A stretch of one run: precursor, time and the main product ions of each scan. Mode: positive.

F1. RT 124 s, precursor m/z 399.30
m/z (Th)	Rel. Int.
250.0587	49.2
286.1976	2.5
287.1896	3.5
298.0783	19.2
299.2245	3.4
301.2058	4.8
309.2771	100.0
310.2767	17.3
322.9652	4.8
354.7545	3.3
366.2940	4.4
367.2109	16.0
380.2827	4.3
381.2615	5.4

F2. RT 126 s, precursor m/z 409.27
m/z (Th)	Rel. Int.
250.2344	7.0
306.3404	6.8
347.2367	5.8
348.3164	5.4
349.2073	9.2
351.3359	10.5
363.2578	5.5
365.2707	14.0
376.2630	20.8
377.2486	100.0
378.3771	6.8
390.3064	7.5
391.2899	32.7
392.3528	10.7

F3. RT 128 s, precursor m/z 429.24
m/z (Th)	Rel. Int.
226.9497	68.3
267.1883	33.1
268.1923	56.0
301.2768	31.5
311.3645	58.9
317.2300	66.7
352.8768	53.5
354.2121	35.1
371.2325	77.6
396.4305	98.4
397.3181	100.0
398.2773	41.3
410.4559	43.8
411.2072	96.1

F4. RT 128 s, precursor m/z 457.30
m/z (Th)	Rel. Int.
315.2902	22.7
345.1974	18.6
381.0520	48.0
396.3351	19.9
397.3446	19.8
398.2162	20.2
399.2014	26.9
412.2575	45.8
413.3012	25.9
424.2878	100.0
425.3640	56.9
426.3052	16.9
438.3303	27.1
439.2430	53.1

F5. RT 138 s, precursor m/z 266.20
m/z (Th)	Rel. Int.
122.0319	10.1
134.0607	100.0
144.0000	2.2
167.1481	47.7
190.2448	19.0
191.2469	14.3
207.0507	15.6
207.9541	5.3
222.0909	6.8
233.1509	14.5
234.1825	7.7
247.1361	19.0
248.1318	16.6
249.1354	10.0

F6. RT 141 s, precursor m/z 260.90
m/z (Th)	Rel. Int.
85.0419	7.4
150.0853	6.3
168.0934	13.8
186.0319	8.3
191.9105	4.4
199.0524	31.7
200.1384	8.8
200.9442	100.0
201.9533	17.7
228.2229	6.6
229.0604	26.8
242.1592	12.4
243.0740	12.3
244.0766	5.6

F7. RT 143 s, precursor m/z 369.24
m/z (Th)	Rel. Int.
143.0000	3.9
183.1326	6.7
222.0468	24.3
223.0529	15.6
239.0155	100.0
240.1818	2.9
241.1293	21.2
257.0512	44.4
324.3218	12.9
336.2727	3.1
350.1229	73.9
351.1186	46.4
352.0382	13.8

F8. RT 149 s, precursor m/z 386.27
m/z (Th)	Rel. Int.
222.0837	25.0
240.0196	10.4
260.0971	10.4
273.0500	96.6
287.0885	65.0
294.3552	21.5
295.2534	12.9
297.3028	29.7
324.2957	100.0
326.1135	11.7
353.2675	19.2
355.2200	15.2
367.2487	14.4
368.1595	15.9

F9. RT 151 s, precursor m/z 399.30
m/z (Th)	Rel. Int.
207.1369	3.8
250.0530	89.1
273.0148	9.7
298.0695	41.5
301.2070	3.6
309.2787	100.0
310.3492	15.5
339.1193	5.0
340.0718	3.8
341.1809	5.7
367.2182	4.5
380.3047	4.1
381.2136	6.2
382.0928	7.7

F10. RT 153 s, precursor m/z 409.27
m/z (Th)	Rel. Int.
228.0776	25.3
250.0523	15.8
297.1257	16.1
306.2629	10.2
311.1331	11.1
333.0324	14.6
348.1133	15.8
349.1407	32.4
351.2755	33.3
363.1560	15.9
377.3670	100.0
390.1372	52.9
391.2011	21.4
392.2041	33.7

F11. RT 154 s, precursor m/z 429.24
m/z (Th)	Rel. Int.
227.1407	66.0
301.1957	77.1
302.2052	38.3
317.0523	100.0
339.3316	67.7
356.1128	41.4
369.1682	52.1
370.0587	49.9
370.8964	56.0
396.2767	72.2
397.2966	98.2
410.2340	83.3
411.2551	61.1
412.2638	71.2

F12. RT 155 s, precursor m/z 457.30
m/z (Th)	Rel. Int.
312.0187	22.9
331.1388	34.1
381.1863	27.1
396.1824	21.4
397.3233	43.5
398.2639	39.5
399.1329	22.6
412.1144	51.5
413.2119	34.1
424.3245	100.0
425.2952	67.6
438.3236	26.9
439.2682	57.2
440.3103	28.0

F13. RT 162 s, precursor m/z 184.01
m/z (Th)	Rel. Int.
105.0268	13.4
112.9977	1.9
115.0961	3.0
123.1376	3.8
124.9538	100.0
139.0045	2.3
151.0787	10.2
152.1369	1.3
165.1256	14.1
166.1024	5.0

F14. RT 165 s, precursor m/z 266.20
m/z (Th)	Rel. Int.
134.0984	100.0
135.0314	15.8
167.1434	48.1
170.0472	6.9
191.1920	24.3
192.1818	3.5
207.1087	27.6
207.9567	7.0
219.2727	3.2
223.1849	15.9
233.2659	11.9
235.1606	56.1
247.1895	15.0
249.0749	35.0

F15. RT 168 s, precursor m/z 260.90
m/z (Th)	Rel. Int.
164.9979	11.9
168.1001	47.1
171.1336	10.7
186.0423	8.9
198.9616	100.0
200.9513	71.1
201.9944	17.0
224.1339	7.1
228.1786	10.4
229.1181	49.4
230.0773	26.6
242.1049	68.6
243.1227	35.1
244.0476	6.9

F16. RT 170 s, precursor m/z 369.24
m/z (Th)	Rel. Int.
169.0448	36.2
183.0846	91.1
209.0919	20.2
223.1308	52.0
227.1395	62.1
239.1656	31.6
241.2394	51.9
257.0182	57.9
309.1821	27.9
311.0487	21.4
336.2741	50.1
337.1909	100.0
350.1905	50.3
351.2584	48.2

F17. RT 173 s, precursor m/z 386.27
m/z (Th)	Rel. Int.
272.9809	100.0
274.0892	12.0
287.1213	51.0
297.3687	23.1
310.1228	7.6
324.3413	90.5
325.3457	19.1
326.9923	6.6
341.1967	7.7
353.2127	22.0
354.2331	8.3
355.2045	21.1
367.3159	4.9
368.4100	8.4

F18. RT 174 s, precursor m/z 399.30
m/z (Th)	Rel. Int.
250.0038	29.9
296.3613	5.2
298.0764	15.1
299.1906	3.2
301.2010	4.2
309.2796	100.0
310.3366	21.7
311.3074	17.3
322.9958	3.4
341.1371	4.7
355.1384	8.2
366.3266	3.2
367.2094	13.3
380.3294	3.5

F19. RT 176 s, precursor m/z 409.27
m/z (Th)	Rel. Int.
281.2484	7.8
306.2334	6.6
334.3247	6.4
347.3394	8.2
349.2786	13.0
351.2442	11.5
362.3474	6.4
363.4424	7.1
365.1705	21.9
376.2405	22.2
377.2622	100.0
378.3065	9.7
391.2207	26.7
392.2439	18.7

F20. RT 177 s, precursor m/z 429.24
m/z (Th)	Rel. Int.
227.1214	70.8
228.1001	48.8
267.0230	46.2
268.0586	83.6
301.2415	84.1
316.1966	48.5
317.1153	57.6
339.2995	46.6
352.9097	45.0
370.0979	45.0
396.3468	100.0
397.2079	96.0
411.3940	74.8
412.2900	45.7

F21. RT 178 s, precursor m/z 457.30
m/z (Th)	Rel. Int.
315.1904	24.8
316.2487	11.8
355.3500	15.9
380.9600	49.4
397.3327	21.4
399.1527	34.6
412.2780	21.7
413.1718	46.1
424.3388	100.0
425.3757	72.3
426.1924	17.5
438.4012	19.7
439.3027	32.8
440.2859	20.6

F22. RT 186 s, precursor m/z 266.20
m/z (Th)	Rel. Int.
134.0292	100.0
167.0184	55.0
176.0920	13.8
190.0896	22.7
191.1385	17.2
205.1012	9.5
207.1334	25.1
222.0272	19.8
230.0333	8.9
233.1171	46.1
234.1038	45.3
247.1957	26.8
248.1745	18.2
249.1897	9.1

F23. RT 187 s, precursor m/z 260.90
m/z (Th)	Rel. Int.
129.0500	4.3
149.0422	4.6
150.1327	5.1
165.0002	7.6
168.0296	12.2
198.9629	34.6
200.9684	13.8
202.9549	5.4
217.0919	12.9
228.1574	13.1
229.1138	100.0
230.1356	5.3
242.2110	17.9
243.1562	42.0

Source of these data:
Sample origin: Mus musculus
Instrument: LTQ FT
Study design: Mouse embryo tissue sections at embryonic day 12.5 or 15.5 were analysed by nanoDESI mass spectrometry with data-dependent MS/MS. Different embryonic regions (spinal cord, motor pool, limb, abdomen, trunk) and solvents were sampled, covering phospholipids and small metabolites.
Sample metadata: material: spinal cord tissue section
Dataset: mouse embryo tissue section nanoDESI data dependent collection
MassIVE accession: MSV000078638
